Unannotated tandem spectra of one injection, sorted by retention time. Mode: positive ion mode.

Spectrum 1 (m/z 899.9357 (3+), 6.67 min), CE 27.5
| m/z | rel. int. |
|---|---|
| 209.873 | 7 |
| 215.686 | 7 |
| 309.280 | 100 |
| 310.284 | 26 |
| 345.363 | 8 |
| 478.835 | 9 |
| 602.540 | 12 |
| 656.543 | 8 |
| 838.629 | 13 |
| 1027.330 | 11 |
| 1476.486 | 12 |
| 1818.886 | 11 |

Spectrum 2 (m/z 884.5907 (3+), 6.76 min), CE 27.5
| m/z | rel. int. |
|---|---|
| 200.036 | 10 |
| 309.280 | 100 |
| 310.284 | 20 |
| 417.766 | 13 |
| 492.873 | 12 |
| 495.361 | 12 |
| 752.884 | 15 |
| 845.056 | 19 |
| 1328.975 | 16 |
| 2146.731 | 15 |
| 2186.033 | 16 |
| 2210.264 | 16 |

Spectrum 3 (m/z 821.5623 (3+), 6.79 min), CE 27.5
| m/z | rel. int. |
|---|---|
| 177.112 | 7 |
| 187.404 | 6 |
| 215.595 | 6 |
| 309.280 | 100 |
| 310.282 | 10 |
| 463.330 | 9 |
| 634.655 | 10 |
| 768.867 | 12 |
| 1414.566 | 11 |

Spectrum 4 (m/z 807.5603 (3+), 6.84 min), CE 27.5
| m/z | rel. int. |
|---|---|
| 170.113 | 7 |
| 184.074 | 100 |
| 185.077 | 29 |
| 186.077 | 9 |
| 309.280 | 72 |
| 310.283 | 23 |
| 383.758 | 8 |
| 432.894 | 9 |
| 450.107 | 10 |
| 556.910 | 9 |
| 959.122 | 10 |
| 1222.157 | 12 |
| 1412.089 | 11 |
| 1430.707 | 11 |
| 1461.574 | 12 |

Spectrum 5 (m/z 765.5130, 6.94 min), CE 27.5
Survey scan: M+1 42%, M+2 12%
| m/z | rel. int. |
|---|---|
| 79.067 | 4 |
| 86.097 | 27 |
| 91.953 | 14 |
| 146.982 | 22 |
| 189.832 | 4 |
| 431.929 | 4 |
| 504.280 | 5 |
| 514.461 | 100 |
| 638.454 | 77 |
| 645.936 | 5 |
| 697.520 | 17 |

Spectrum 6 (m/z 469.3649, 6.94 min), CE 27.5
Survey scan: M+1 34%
| m/z | rel. int. |
|---|---|
| 59.967 | 13 |
| 91.952 | 59 |
| 95.916 | 13 |
| 426.927 | 16 |
| 469.366 | 100 |

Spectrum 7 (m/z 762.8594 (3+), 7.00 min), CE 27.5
| m/z | rel. int. |
|---|---|
| 172.767 | 6 |
| 177.112 | 8 |
| 196.483 | 5 |
| 199.073 | 6 |
| 207.974 | 6 |
| 211.526 | 7 |
| 219.359 | 6 |
| 309.280 | 100 |
| 310.284 | 16 |
| 365.996 | 7 |
| 478.795 | 7 |
| 481.237 | 25 |
| 826.509 | 8 |
| 1148.816 | 10 |
| 1745.683 | 10 |
| 2038.066 | 14 |

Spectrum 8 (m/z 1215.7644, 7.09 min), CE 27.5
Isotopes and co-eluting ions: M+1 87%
| m/z | rel. int. |
|---|---|
| 84.988 | 17 |
| 91.949 | 34 |
| 91.954 | 39 |
| 103.987 | 16 |
| 493.574 | 21 |
| 554.714 | 18 |
| 794.830 | 18 |
| 1101.351 | 28 |
| 1215.782 | 100 |

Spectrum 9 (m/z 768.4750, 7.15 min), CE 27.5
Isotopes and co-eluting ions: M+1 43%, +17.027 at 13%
| m/z | rel. int. |
|---|---|
| 86.097 | 24 |
| 91.952 | 25 |
| 94.008 | 7 |
| 113.030 | 7 |
| 121.849 | 7 |
| 146.982 | 100 |
| 160.889 | 6 |
| 167.193 | 6 |
| 184.074 | 12 |
| 194.127 | 6 |
| 305.861 | 6 |
| 312.049 | 7 |
| 495.442 | 32 |
| 517.424 | 43 |
| 574.080 | 7 |
| 641.419 | 35 |
| 700.486 | 27 |

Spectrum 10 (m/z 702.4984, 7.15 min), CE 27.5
| m/z | rel. int. |
|---|---|
| 184.074 | 100 |
| 185.077 | 14 |

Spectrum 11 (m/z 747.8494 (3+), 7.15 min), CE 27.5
| m/z | rel. int. |
|---|---|
| 184.074 | 86 |
| 230.285 | 5 |
| 309.279 | 100 |
| 310.283 | 23 |
| 825.277 | 8 |
| 992.509 | 7 |
| 1139.745 | 7 |
| 2013.398 | 9 |

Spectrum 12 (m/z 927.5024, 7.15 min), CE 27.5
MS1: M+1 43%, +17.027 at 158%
| m/z | rel. int. |
|---|---|
| 87.897 | 19 |
| 89.060 | 29 |
| 91.949 | 50 |
| 91.954 | 26 |
| 133.086 | 31 |
| 146.983 | 30 |
| 173.117 | 26 |
| 392.756 | 26 |
| 505.831 | 24 |
| 540.476 | 100 |
| 664.468 | 64 |
| 723.542 | 48 |

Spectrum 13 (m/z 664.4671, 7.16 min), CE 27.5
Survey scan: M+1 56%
| m/z | rel. int. |
|---|---|
| 53.895 | 17 |
| 62.049 | 18 |
| 91.951 | 68 |
| 146.982 | 26 |
| 540.476 | 100 |
| 654.262 | 27 |
| 664.460 | 48 |

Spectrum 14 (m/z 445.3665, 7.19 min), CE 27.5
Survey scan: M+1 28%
| m/z | rel. int. |
|---|---|
| 71.086 | 100 |
| 85.909 | 43 |
| 91.953 | 92 |
| 268.335 | 56 |
| 278.055 | 61 |

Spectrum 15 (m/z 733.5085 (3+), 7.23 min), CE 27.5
| m/z | rel. int. |
|---|---|
| 162.403 | 4 |
| 165.203 | 5 |
| 184.074 | 13 |
| 257.274 | 5 |
| 309.280 | 100 |
| 310.283 | 18 |
| 365.662 | 6 |
| 385.420 | 6 |
| 1185.498 | 7 |
| 1389.280 | 8 |
| 2155.027 | 8 |

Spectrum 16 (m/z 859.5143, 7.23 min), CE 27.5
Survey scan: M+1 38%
| m/z | rel. int. |
|---|---|
| 63.888 | 18 |
| 85.942 | 18 |
| 91.952 | 100 |
| 274.224 | 23 |
| 452.145 | 23 |
| 540.477 | 96 |
| 723.535 | 24 |

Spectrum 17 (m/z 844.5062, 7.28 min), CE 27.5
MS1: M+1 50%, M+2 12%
| m/z | rel. int. |
|---|---|
| 65.939 | 5 |
| 66.936 | 5 |
| 70.936 | 4 |
| 75.037 | 4 |
| 86.097 | 39 |
| 91.949 | 11 |
| 146.982 | 55 |
| 184.074 | 27 |
| 285.245 | 7 |
| 400.702 | 6 |
| 445.714 | 5 |
| 571.471 | 10 |
| 593.454 | 100 |
| 717.448 | 27 |
| 776.518 | 17 |

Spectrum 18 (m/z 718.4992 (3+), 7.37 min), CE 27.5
| m/z | rel. int. |
|---|---|
| 175.097 | 6 |
| 177.872 | 6 |
| 203.729 | 6 |
| 259.798 | 6 |
| 295.715 | 7 |
| 309.279 | 100 |
| 310.285 | 15 |
| 555.633 | 8 |

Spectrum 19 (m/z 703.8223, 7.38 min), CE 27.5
| m/z | rel. int. |
|---|---|
| 86.097 | 4 |
| 89.060 | 5 |
| 91.950 | 7 |
| 184.074 | 100 |
| 185.078 | 19 |
| 186.079 | 11 |
| 309.279 | 8 |

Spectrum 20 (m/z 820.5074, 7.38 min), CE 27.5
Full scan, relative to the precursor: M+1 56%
| m/z | rel. int. |
|---|---|
| 86.097 | 54 |
| 91.953 | 78 |
| 146.983 | 100 |
| 569.454 | 84 |

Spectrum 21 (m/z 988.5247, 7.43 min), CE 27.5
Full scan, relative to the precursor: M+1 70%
| m/z | rel. int. |
|---|---|
| 86.097 | 24 |
| 91.949 | 36 |
| 91.955 | 28 |
| 105.924 | 11 |
| 146.983 | 41 |
| 211.123 | 10 |
| 237.215 | 11 |
| 262.984 | 14 |
| 350.328 | 13 |
| 669.489 | 100 |
| 793.475 | 18 |
| 852.550 | 17 |
| 904.311 | 13 |

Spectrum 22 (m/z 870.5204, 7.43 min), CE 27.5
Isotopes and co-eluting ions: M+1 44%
| m/z | rel. int. |
|---|---|
| 86.097 | 28 |
| 91.950 | 6 |
| 146.982 | 48 |
| 597.489 | 7 |
| 619.471 | 100 |
| 743.461 | 24 |
| 802.535 | 15 |

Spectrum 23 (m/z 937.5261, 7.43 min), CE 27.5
| m/z | rel. int. |
|---|---|
| 67.931 | 18 |
| 80.069 | 17 |
| 87.083 | 17 |
| 89.060 | 34 |
| 91.954 | 62 |
| 146.982 | 51 |
| 227.101 | 22 |
| 308.333 | 20 |
| 309.279 | 42 |
| 405.061 | 20 |
| 585.041 | 22 |
| 598.931 | 19 |
| 639.690 | 20 |
| 669.487 | 100 |
| 793.480 | 36 |
| 880.322 | 23 |

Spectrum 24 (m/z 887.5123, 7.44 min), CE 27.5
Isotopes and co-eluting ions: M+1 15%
| m/z | rel. int. |
|---|---|
| 63.988 | 22 |
| 86.097 | 31 |
| 91.867 | 25 |
| 91.948 | 59 |
| 91.954 | 75 |
| 141.826 | 25 |
| 146.982 | 75 |
| 619.470 | 100 |
| 630.508 | 31 |
| 743.459 | 48 |
| 848.000 | 32 |

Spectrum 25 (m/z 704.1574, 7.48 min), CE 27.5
| m/z | rel. int. |
|---|---|
| 184.074 | 100 |

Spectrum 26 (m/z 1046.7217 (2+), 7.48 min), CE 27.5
| m/z | rel. int. |
|---|---|
| 152.073 | 7 |
| 174.919 | 8 |
| 225.497 | 9 |
| 309.280 | 100 |
| 430.060 | 14 |
| 580.955 | 14 |
| 625.987 | 14 |
| 841.982 | 13 |
| 1309.891 | 14 |

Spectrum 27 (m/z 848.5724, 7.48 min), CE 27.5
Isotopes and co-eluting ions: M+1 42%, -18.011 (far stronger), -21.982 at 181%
| m/z | rel. int. |
|---|---|
| 86.096 | 34 |
| 91.953 | 100 |
| 140.967 | 28 |
| 184.074 | 40 |
| 309.329 | 27 |
| 596.006 | 32 |
| 631.211 | 26 |
| 665.511 | 99 |
| 789.495 | 34 |

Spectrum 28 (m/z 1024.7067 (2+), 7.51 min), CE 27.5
| m/z | rel. int. |
|---|---|
| 214.900 | 6 |
| 216.315 | 6 |
| 256.442 | 6 |
| 309.280 | 100 |
| 310.283 | 22 |
| 311.697 | 7 |
| 371.224 | 7 |
| 498.062 | 6 |
| 510.599 | 7 |
| 569.457 | 8 |
| 653.061 | 8 |
| 700.883 | 9 |
| 704.768 | 10 |
| 752.524 | 16 |
| 753.528 | 18 |
| 764.096 | 9 |
| 815.686 | 8 |

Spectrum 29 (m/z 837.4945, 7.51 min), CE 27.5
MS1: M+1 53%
| m/z | rel. int. |
|---|---|
| 86.097 | 36 |
| 91.954 | 69 |
| 95.923 | 18 |
| 137.058 | 20 |
| 146.982 | 100 |
| 547.473 | 27 |
| 565.359 | 19 |
| 569.454 | 89 |
| 693.445 | 33 |
| 752.525 | 38 |

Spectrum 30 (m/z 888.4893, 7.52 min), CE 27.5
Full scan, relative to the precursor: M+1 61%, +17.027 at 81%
| m/z | rel. int. |
|---|---|
| 75.985 | 12 |
| 86.097 | 30 |
| 91.953 | 40 |
| 146.982 | 100 |
| 256.107 | 13 |
| 547.474 | 28 |
| 569.454 | 68 |
| 620.471 | 20 |
| 693.448 | 24 |
| 752.516 | 23 |

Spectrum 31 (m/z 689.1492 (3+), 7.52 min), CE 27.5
| m/z | rel. int. |
|---|---|
| 184.074 | 100 |
| 193.122 | 5 |
| 204.809 | 5 |
| 309.280 | 29 |
| 629.561 | 8 |
| 1019.296 | 8 |
| 1259.607 | 9 |
| 1283.919 | 8 |
| 1493.908 | 8 |

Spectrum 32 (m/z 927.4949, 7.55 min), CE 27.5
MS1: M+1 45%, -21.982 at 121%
| m/z | rel. int. |
|---|---|
| 91.952 | 23 |
| 121.006 | 8 |
| 125.833 | 8 |
| 232.790 | 8 |
| 233.158 | 10 |
| 236.730 | 8 |
| 263.265 | 10 |
| 286.992 | 100 |
| 309.280 | 9 |
| 321.805 | 12 |
| 321.843 | 11 |
| 596.671 | 9 |
| 927.493 | 11 |

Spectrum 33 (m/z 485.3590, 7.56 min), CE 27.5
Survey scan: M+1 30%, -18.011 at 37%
| m/z | rel. int. |
|---|---|
| 63.080 | 33 |
| 91.951 | 76 |
| 131.088 | 33 |
| 219.063 | 67 |
| 485.363 | 100 |

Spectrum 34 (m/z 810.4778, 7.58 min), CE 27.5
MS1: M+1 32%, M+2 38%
| m/z | rel. int. |
|---|---|
| 86.097 | 16 |
| 91.952 | 36 |
| 146.982 | 23 |
| 184.074 | 100 |
| 185.077 | 17 |
| 399.851 | 10 |
| 569.452 | 29 |
| 693.444 | 13 |
| 759.350 | 10 |

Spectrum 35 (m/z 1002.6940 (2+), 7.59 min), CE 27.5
| m/z | rel. int. |
|---|---|
| 144.303 | 5 |
| 151.968 | 6 |
| 189.850 | 6 |
| 233.277 | 8 |
| 236.673 | 7 |
| 309.279 | 100 |
| 550.117 | 10 |
| 575.607 | 9 |
| 900.914 | 10 |
| 958.682 | 12 |
| 1075.726 | 10 |
| 1136.711 | 12 |

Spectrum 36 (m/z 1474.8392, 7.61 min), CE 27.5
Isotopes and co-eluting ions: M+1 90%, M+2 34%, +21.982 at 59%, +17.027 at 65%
| m/z | rel. int. |
|---|---|
| 144.066 | 77 |
| 160.163 | 46 |
| 186.076 | 99 |
| 204.087 | 100 |
| 264.270 | 96 |
| 398.946 | 51 |
| 896.705 | 46 |
| 1240.877 | 49 |
| 1369.641 | 51 |
| 1469.705 | 55 |

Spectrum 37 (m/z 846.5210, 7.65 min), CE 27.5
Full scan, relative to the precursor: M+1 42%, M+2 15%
| m/z | rel. int. |
|---|---|
| 86.097 | 38 |
| 91.950 | 7 |
| 146.982 | 100 |
| 573.491 | 23 |
| 595.472 | 92 |
| 719.466 | 34 |
| 778.540 | 19 |

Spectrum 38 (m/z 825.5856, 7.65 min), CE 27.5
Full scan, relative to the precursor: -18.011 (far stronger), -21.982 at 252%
| m/z | rel. int. |
|---|---|
| 75.936 | 10 |
| 86.097 | 17 |
| 91.952 | 93 |
| 184.074 | 83 |
| 185.077 | 18 |
| 642.522 | 100 |

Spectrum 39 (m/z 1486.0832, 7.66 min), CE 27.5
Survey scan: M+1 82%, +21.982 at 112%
| m/z | rel. int. |
|---|---|
| 102.866 | 8 |
| 136.140 | 8 |
| 182.923 | 8 |
| 184.074 | 100 |
| 394.668 | 8 |
| 568.385 | 11 |
| 687.778 | 9 |
| 1376.817 | 11 |
| 1478.435 | 10 |

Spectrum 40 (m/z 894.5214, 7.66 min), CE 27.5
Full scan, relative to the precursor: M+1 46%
| m/z | rel. int. |
|---|---|
| 70.080 | 15 |
| 86.097 | 22 |
| 91.950 | 91 |
| 115.873 | 18 |
| 130.850 | 20 |
| 146.982 | 49 |
| 220.840 | 18 |
| 643.465 | 100 |
| 778.989 | 23 |

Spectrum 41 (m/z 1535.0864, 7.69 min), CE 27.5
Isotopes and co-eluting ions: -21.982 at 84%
| m/z | rel. int. |
|---|---|
| 146.983 | 25 |
| 184.074 | 100 |
| 595.474 | 16 |
| 596.476 | 18 |
| 597.473 | 6 |
| 645.483 | 10 |
| 720.459 | 7 |
| 778.528 | 7 |

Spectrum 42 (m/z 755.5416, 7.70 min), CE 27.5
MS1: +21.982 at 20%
| m/z | rel. int. |
|---|---|
| 86.097 | 5 |
| 184.074 | 100 |
| 185.077 | 8 |

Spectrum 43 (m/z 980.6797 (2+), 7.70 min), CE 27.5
| m/z | rel. int. |
|---|---|
| 245.159 | 6 |
| 278.287 | 6 |
| 309.280 | 100 |
| 329.812 | 6 |
| 407.699 | 6 |
| 487.398 | 7 |
| 491.230 | 8 |
| 766.328 | 7 |
| 865.400 | 7 |
| 1073.104 | 9 |

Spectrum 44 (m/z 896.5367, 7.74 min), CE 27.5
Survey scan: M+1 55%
| m/z | rel. int. |
|---|---|
| 86.097 | 27 |
| 91.953 | 6 |
| 146.982 | 49 |
| 337.273 | 5 |
| 623.505 | 7 |
| 645.488 | 100 |
| 769.481 | 22 |
| 828.555 | 14 |

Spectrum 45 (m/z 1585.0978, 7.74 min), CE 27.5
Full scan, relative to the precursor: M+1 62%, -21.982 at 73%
| m/z | rel. int. |
|---|---|
| 146.982 | 76 |
| 198.091 | 10 |
| 204.347 | 5 |
| 295.575 | 6 |
| 388.402 | 7 |
| 466.238 | 7 |
| 528.489 | 6 |
| 528.834 | 7 |
| 573.494 | 20 |
| 595.473 | 78 |
| 596.476 | 40 |
| 623.515 | 12 |
| 645.489 | 100 |
| 646.489 | 77 |
| 719.464 | 31 |
| 720.469 | 26 |
| 769.477 | 31 |
| 770.489 | 22 |
| 778.539 | 27 |
| 779.545 | 15 |
| 828.558 | 27 |
| 829.565 | 23 |

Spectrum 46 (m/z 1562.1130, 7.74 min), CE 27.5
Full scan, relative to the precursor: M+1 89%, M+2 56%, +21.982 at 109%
| m/z | rel. int. |
|---|---|
| 184.074 | 100 |
| 645.489 | 10 |

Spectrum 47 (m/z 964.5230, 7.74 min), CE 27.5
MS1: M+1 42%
| m/z | rel. int. |
|---|---|
| 86.097 | 24 |
| 91.951 | 20 |
| 146.982 | 52 |
| 227.895 | 6 |
| 630.761 | 7 |
| 645.489 | 100 |
| 769.475 | 23 |
| 828.550 | 18 |

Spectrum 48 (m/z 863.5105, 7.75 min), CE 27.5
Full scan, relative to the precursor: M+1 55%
| m/z | rel. int. |
|---|---|
| 75.982 | 19 |
| 86.097 | 36 |
| 91.889 | 23 |
| 91.952 | 86 |
| 100.953 | 23 |
| 120.996 | 23 |
| 128.047 | 21 |
| 146.982 | 100 |
| 573.487 | 31 |
| 595.471 | 74 |
| 763.061 | 28 |
| 778.534 | 46 |

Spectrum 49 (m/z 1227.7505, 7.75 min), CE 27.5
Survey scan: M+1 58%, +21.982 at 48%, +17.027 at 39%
| m/z | rel. int. |
|---|---|
| 91.950 | 67 |
| 113.119 | 21 |
| 133.052 | 19 |
| 146.982 | 25 |
| 170.093 | 22 |
| 264.269 | 100 |
| 502.502 | 23 |
| 831.347 | 22 |

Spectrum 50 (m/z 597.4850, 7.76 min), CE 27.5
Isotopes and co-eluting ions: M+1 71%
| m/z | rel. int. |
|---|---|
| 52.911 | 28 |
| 69.070 | 42 |
| 79.076 | 30 |
| 91.055 | 43 |
| 91.949 | 100 |
| 350.243 | 40 |

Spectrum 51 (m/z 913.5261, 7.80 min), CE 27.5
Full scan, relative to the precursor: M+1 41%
| m/z | rel. int. |
|---|---|
| 73.966 | 7 |
| 86.097 | 35 |
| 91.948 | 12 |
| 91.954 | 20 |
| 97.057 | 7 |
| 146.982 | 56 |
| 295.166 | 7 |
| 309.279 | 11 |
| 337.273 | 10 |
| 645.488 | 100 |
| 743.453 | 9 |
| 769.474 | 25 |
| 828.550 | 15 |

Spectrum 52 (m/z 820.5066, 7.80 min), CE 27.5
| m/z | rel. int. |
|---|---|
| 70.923 | 4 |
| 86.096 | 9 |
| 91.949 | 24 |
| 91.955 | 13 |
| 94.950 | 4 |
| 109.013 | 5 |
| 146.982 | 13 |
| 161.917 | 4 |
| 184.074 | 100 |
| 185.077 | 18 |
| 186.078 | 5 |
| 189.028 | 4 |
| 189.047 | 4 |
| 198.090 | 4 |
| 220.240 | 4 |
| 356.929 | 4 |
| 547.468 | 6 |
| 569.454 | 16 |
| 693.452 | 5 |
| 732.320 | 5 |
| 752.500 | 7 |

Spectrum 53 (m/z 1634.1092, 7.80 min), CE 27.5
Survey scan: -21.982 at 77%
| m/z | rel. int. |
|---|---|
| 146.982 | 25 |
| 337.274 | 4 |
| 392.566 | 6 |
| 462.112 | 4 |
| 489.247 | 5 |
| 501.414 | 5 |
| 623.505 | 7 |
| 645.488 | 100 |
| 769.480 | 26 |
| 828.556 | 27 |
| 879.777 | 5 |
| 879.951 | 6 |
| 1070.084 | 5 |

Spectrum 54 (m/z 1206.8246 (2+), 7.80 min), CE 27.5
| m/z | rel. int. |
|---|---|
| 404.685 | 9 |
| 439.001 | 10 |
| 595.476 | 32 |
| 596.477 | 11 |
| 645.489 | 100 |
| 646.498 | 28 |
| 719.470 | 24 |
| 769.478 | 46 |
| 778.544 | 24 |
| 828.550 | 42 |
| 1536.772 | 11 |

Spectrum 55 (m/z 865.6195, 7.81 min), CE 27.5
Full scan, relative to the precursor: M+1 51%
| m/z | rel. int. |
|---|---|
| 91.947 | 27 |
| 91.953 | 100 |
| 96.911 | 11 |
| 100.864 | 12 |
| 184.074 | 35 |
| 287.237 | 14 |
| 674.654 | 14 |

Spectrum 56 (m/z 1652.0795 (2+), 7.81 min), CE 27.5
| m/z | rel. int. |
|---|---|
| 356.253 | 41 |
| 479.611 | 40 |
| 595.473 | 68 |
| 645.493 | 67 |
| 646.493 | 42 |
| 719.467 | 61 |
| 769.482 | 75 |
| 778.537 | 82 |
| 828.557 | 100 |
| 1100.230 | 68 |
| 1364.455 | 48 |
| 1524.721 | 49 |

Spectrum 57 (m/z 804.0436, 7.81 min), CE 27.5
| m/z | rel. int. |
|---|---|
| 86.097 | 20 |
| 91.952 | 9 |
| 146.982 | 32 |
| 184.074 | 100 |
| 619.471 | 6 |
| 620.476 | 25 |
| 621.475 | 5 |

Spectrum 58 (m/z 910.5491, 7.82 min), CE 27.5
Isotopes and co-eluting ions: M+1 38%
| m/z | rel. int. |
|---|---|
| 81.895 | 12 |
| 86.097 | 12 |
| 91.949 | 40 |
| 91.955 | 23 |
| 115.047 | 12 |
| 146.983 | 43 |
| 148.087 | 14 |
| 180.943 | 14 |
| 280.262 | 13 |
| 645.487 | 100 |
| 769.483 | 18 |

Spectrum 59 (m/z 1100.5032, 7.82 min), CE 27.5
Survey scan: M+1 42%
| m/z | rel. int. |
|---|---|
| 79.987 | 13 |
| 86.096 | 18 |
| 91.951 | 100 |
| 146.982 | 25 |
| 217.977 | 16 |
| 313.381 | 18 |
| 496.337 | 17 |
| 645.483 | 42 |
| 654.681 | 19 |
| 769.483 | 20 |
| 828.532 | 19 |
| 1022.203 | 24 |
| 1022.982 | 17 |

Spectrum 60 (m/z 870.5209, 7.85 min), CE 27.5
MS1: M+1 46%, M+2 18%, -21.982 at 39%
| m/z | rel. int. |
|---|---|
| 86.097 | 26 |
| 91.947 | 9 |
| 91.954 | 33 |
| 112.107 | 5 |
| 145.847 | 6 |
| 146.982 | 44 |
| 202.892 | 5 |
| 234.216 | 6 |
| 234.293 | 5 |
| 278.334 | 6 |
| 597.490 | 12 |
| 619.473 | 100 |
| 743.458 | 19 |
| 794.513 | 6 |
| 802.530 | 14 |
| 865.673 | 6 |

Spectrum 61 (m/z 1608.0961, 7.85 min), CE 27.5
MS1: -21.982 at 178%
| m/z | rel. int. |
|---|---|
| 117.324 | 14 |
| 121.604 | 18 |
| 123.456 | 13 |
| 130.742 | 16 |
| 146.982 | 65 |
| 166.692 | 17 |
| 192.745 | 17 |
| 212.253 | 20 |
| 247.958 | 21 |
| 249.628 | 19 |
| 481.228 | 24 |
| 619.474 | 68 |
| 645.489 | 100 |
| 646.492 | 64 |

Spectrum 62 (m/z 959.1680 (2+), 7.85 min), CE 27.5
| m/z | rel. int. |
|---|---|
| 133.086 | 11 |
| 205.851 | 5 |
| 250.879 | 4 |
| 265.203 | 5 |
| 309.280 | 100 |
| 310.284 | 18 |
| 322.152 | 7 |
| 379.128 | 6 |
| 471.891 | 7 |
| 682.474 | 7 |

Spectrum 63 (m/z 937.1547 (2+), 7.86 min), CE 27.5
| m/z | rel. int. |
|---|---|
| 132.747 | 4 |
| 133.086 | 11 |
| 149.767 | 5 |
| 158.258 | 5 |
| 211.086 | 7 |
| 255.910 | 7 |
| 285.072 | 7 |
| 309.279 | 100 |
| 310.284 | 10 |
| 318.753 | 8 |
| 358.740 | 8 |
| 451.983 | 7 |

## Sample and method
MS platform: Thermo Q Exactive Orbitrap
Study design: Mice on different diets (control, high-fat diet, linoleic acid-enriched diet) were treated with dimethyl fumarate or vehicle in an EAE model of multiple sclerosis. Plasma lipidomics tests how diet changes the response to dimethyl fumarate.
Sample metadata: run type: pooled QC; material: Blood (plasma); chromatography: Reversed phase; Thermo Acclaim C30 (150 x 2.1mm,3um)
Dataset: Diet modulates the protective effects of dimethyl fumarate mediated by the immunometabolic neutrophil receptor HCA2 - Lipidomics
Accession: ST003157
